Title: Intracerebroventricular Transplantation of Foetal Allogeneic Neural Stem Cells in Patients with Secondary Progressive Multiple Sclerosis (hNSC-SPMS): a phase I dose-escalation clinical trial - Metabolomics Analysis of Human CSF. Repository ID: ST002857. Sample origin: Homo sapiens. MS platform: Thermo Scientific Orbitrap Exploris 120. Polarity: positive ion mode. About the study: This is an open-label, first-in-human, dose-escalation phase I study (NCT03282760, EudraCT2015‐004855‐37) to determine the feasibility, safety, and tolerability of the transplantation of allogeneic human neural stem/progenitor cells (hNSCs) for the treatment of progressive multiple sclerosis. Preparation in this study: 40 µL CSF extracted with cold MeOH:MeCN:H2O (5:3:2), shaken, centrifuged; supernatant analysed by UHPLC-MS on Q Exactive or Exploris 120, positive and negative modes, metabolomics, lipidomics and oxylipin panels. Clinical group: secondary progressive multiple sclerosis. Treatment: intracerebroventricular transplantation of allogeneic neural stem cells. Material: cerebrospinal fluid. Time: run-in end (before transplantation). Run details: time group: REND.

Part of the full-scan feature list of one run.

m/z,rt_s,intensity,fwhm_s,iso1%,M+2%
872.8322,227,3.1e5,1,-,-
876.5707,227,2.7e5,2,-,-
676.8647,227,2.5e5,2,-,-
391.2844,227,2.2e5,5,-,-
880.8269,227,1.9e5,2,-,-
940.8203,227,1.9e5,1,-,-
795.5754,227,1.8e5,2,94,-
645.1871,227,1.5e5,2,-,-
961.8142,227,1.4e5,1,-,-
753.5883,227,1.1e5,1,-,-
859.8337,227,1.1e5,1,-,-
118.1228,227,1.1e5,2,-,-
535.1706,227,1.1e5,1,-,-
816.5887,227,9.4e4,2,-,-
791.8455,227,9.2e4,1,-,-
834.6544,227,9.2e4,1,-,-
794.6056,227,9.1e4,2,-,-
283.2632,227,9.0e4,1,-,-
84.0808,227,8.8e4,1,-,-
291.1931,227,8.5e4,2,-,-
873.3341,227,6.7e4,1,-,-
836.6702,227,6.2e4,2,-,-
913.1870,227,6.1e4,1,-,-
839.3411,227,6.1e4,1,-,-
767.5765,227,5.3e4,1,-,-
859.1842,227,4.9e4,1,-,-
649.1246,227,5.5e5,2,57,46
413.8850,227,2.4e5,2,-,-
345.8975,227,1.8e5,2,-,-
289.1772,227,1.7e5,1,-,-
689.1624,227,1.6e5,3,66,-
194.1176,227,1.4e5,1,-,-
249.9153,227,1.4e5,2,-,-
537.1498,227,1.2e5,2,-,-
594.1588,227,1.1e5,1,-,-
703.2149,227,9.6e4,2,-,-
429.0888,227,9.4e4,1,-,-
734.5698,227,9.0e4,2,-,-
811.1783,227,7.6e4,2,69,-
209.9460,227,7.3e5,1,-,-
105.9538,227,6.7e5,1,-,-
559.0744,227,5.0e5,2,-,-
230.1400,227,4.8e5,1,-,-
145.9795,227,3.9e5,1,-,-
213.1417,227,3.1e5,1,-,-
147.9774,227,2.5e5,1,-,-
575.1059,227,1.7e5,1,-,-
480.1575,227,1.1e5,3,-,-
119.0288,228,5.6e5,2,-,-
224.9885,228,2.5e5,8,-,-
114.5585,228,2.1e5,4,-,-
189.4891,228,1.7e5,1,-,-
142.9591,228,8.0e5,5,-,-
151.0353,228,8.0e5,2,-,-
73.5318,228,7.8e5,1,-,-
433.7723,228,7.5e5,2,48,-
420.2654,228,7.3e5,1,-,-
407.2578,228,7.2e5,2,-,-
296.0379,228,7.1e5,1,-,-
332.9112,228,6.8e5,1,-,-
493.7289,228,6.0e5,2,61,-
413.2665,228,5.9e5,3,-,-
304.9025,228,5.8e5,1,-,-
291.8848,228,5.6e5,1,-,-
108.5177,228,5.6e5,3,-,-
246.8621,228,5.6e5,1,-,-
359.8186,228,5.5e5,1,-,-
428.2691,228,5.5e5,4,-,-
101.0114,228,5.0e5,1,-,-
302.9161,228,4.7e5,6,-,-
333.0475,228,4.6e5,4,-,-
204.0202,228,4.6e5,1,-,-
92.5036,228,4.3e5,2,-,-
69.9936,228,4.3e5,1,-,-
183.9822,228,4.3e5,5,-,-
307.8999,228,3.9e5,2,-,-
303.9041,228,3.9e5,2,-,-
95.0441,228,3.7e5,2,-,-
228.0076,228,3.7e5,2,-,-
331.9139,228,3.5e5,1,-,-
427.7953,228,3.3e5,3,-,-
113.5280,228,3.2e5,2,-,-
187.9813,228,3.2e5,2,-,-
290.8872,228,3.1e5,2,-,-
120.5257,228,3.1e5,2,-,-
123.0405,228,3.1e5,1,-,-
354.9321,228,2.9e5,3,-,-
177.9813,228,2.9e5,2,-,-
419.7660,228,2.9e5,3,-,-
197.0008,228,2.6e5,2,-,-
161.9953,228,2.6e5,4,-,-
688.1621,228,2.5e5,3,-,-
206.0176,228,2.4e5,2,-,-
433.8190,228,2.3e5,2,-,-
470.2524,228,2.3e5,1,-,-
100.9320,228,2.1e5,5,-,-
83.0377,228,2.0e5,3,-,-
118.0294,228,7.5e5,1,-,-
117.9596,228,7.5e5,4,-,-
271.9165,228,6.7e5,1,-,-
421.7721,228,5.9e5,2,54,-
413.7799,228,5.9e5,4,34,-
112.5167,228,5.8e5,1,-,-
157.9738,228,5.8e5,3,-,-
188.0004,228,5.8e5,3,-,-
433.7993,228,5.5e5,4,-,-
145.9543,228,5.4e5,2,-,-
139.0411,228,5.3e5,1,-,-
200.9957,228,5.3e5,6,-,-
130.0350,228,5.2e5,2,-,-
117.5301,228,5.2e5,8,-,-
169.9773,228,5.1e5,6,-,-
185.9970,228,4.7e5,2,-,-
406.2741,228,4.5e5,3,60,-
157.9884,228,4.3e5,2,-,-
77.5003,228,4.1e5,1,-,-
68.4951,228,4.1e5,1,-,-
78.9990,228,4.0e5,3,-,-
101.0102,228,3.5e5,4,-,-
483.2603,228,3.4e5,1,-,-
239.2370,228,3.3e5,9,-,-
493.2309,228,3.2e5,1,-,-
297.0367,228,2.8e5,3,-,-
96.9610,228,2.8e5,2,-,-
300.9206,228,2.7e5,7,-,-
91.0277,228,2.7e5,2,-,-
456.1683,228,2.7e5,4,-,-
222.0324,228,2.5e5,2,-,-
261.4652,228,2.5e5,2,-,-
399.7583,228,2.4e5,2,-,-
67.9959,228,2.4e5,5,-,-
313.9289,228,2.2e5,3,-,-
860.5105,228,2.1e5,2,-,-
234.6336,228,2.1e5,9,-,-
886.5257,228,1.4e5,2,-,-
158.9861,228,7.9e5,5,-,-
101.5090,228,7.8e5,3,-,-
313.8937,228,7.5e5,2,-,-
131.0350,228,7.3e5,3,-,-
95.0030,228,5.5e5,3,-,-
143.9810,228,5.1e5,2,-,-
203.0218,228,5.0e5,3,-,-
120.0257,228,4.7e5,2,-,-
484.7180,228,4.4e5,1,-,-
113.5185,228,3.8e5,2,-,-
317.8894,228,3.7e5,2,-,-
211.0107,228,3.2e5,2,-,-
407.0661,228,3.1e5,2,-,-
131.0224,228,3.0e5,3,-,-
96.5149,228,2.9e5,3,-,-
82.9943,228,2.6e5,2,-,-
432.2657,228,2.5e5,3,-,-
702.2140,228,2.4e5,4,-,-
155.9745,228,2.3e5,1,-,-
427.2979,228,2.2e5,2,-,-
83.5359,228,2.2e5,6,-,-
400.7663,228,1.9e5,2,-,-
133.9747,228,1.6e5,6,-,-
133.0314,228,1.6e5,2,-,-
167.9864,229,7.4e5,3,-,-
104.0082,229,7.1e5,1,-,-
132.9551,229,7.0e5,1,-,-
103.0110,229,6.0e5,3,-,-
215.0082,229,5.9e5,2,-,-
123.9549,229,5.1e5,2,-,-
315.8906,229,4.9e5,2,-,-
129.5358,229,4.7e5,2,-,-
406.7581,229,4.7e5,3,-,-
122.9640,229,4.4e5,4,-,-
116.5167,229,4.1e5,2,-,-
344.9040,229,3.7e5,2,-,-
415.2612,229,3.7e5,3,-,-
166.9801,229,3.5e5,2,-,-
122.5249,229,3.4e5,2,-,-
134.9539,229,3.4e5,2,-,-
125.5356,229,3.4e5,5,-,-
143.9969,229,3.4e5,2,-,-
107.5176,229,3.3e5,2,-,-
186.0003,229,3.2e5,2,-,-
105.9632,229,3.1e5,2,-,-
425.7739,229,3.1e5,2,-,-
101.0118,229,3.0e5,2,-,-
348.8991,229,2.8e5,1,-,-
478.3293,229,2.8e5,2,-,-
485.7172,229,2.8e5,2,-,-
506.3610,229,2.7e5,2,-,-
384.3248,229,2.7e5,2,-,-
148.9689,229,2.7e5,2,-,-
812.6159,229,2.7e5,5,-,-
150.9657,229,2.5e5,2,-,-
166.9907,229,2.5e5,2,-,-
310.9106,229,2.3e5,2,-,-
731.6068,229,2.3e5,5,-,-
91.0013,229,2.2e5,1,-,-
432.2903,229,2.1e5,3,-,-
429.0888,229,2.1e5,12,-,-
224.9917,229,2.0e5,6,-,-
73.9890,229,1.4e5,2,-,-
810.6019,229,7.1e5,5,-,-
162.9845,229,5.6e5,2,-,-
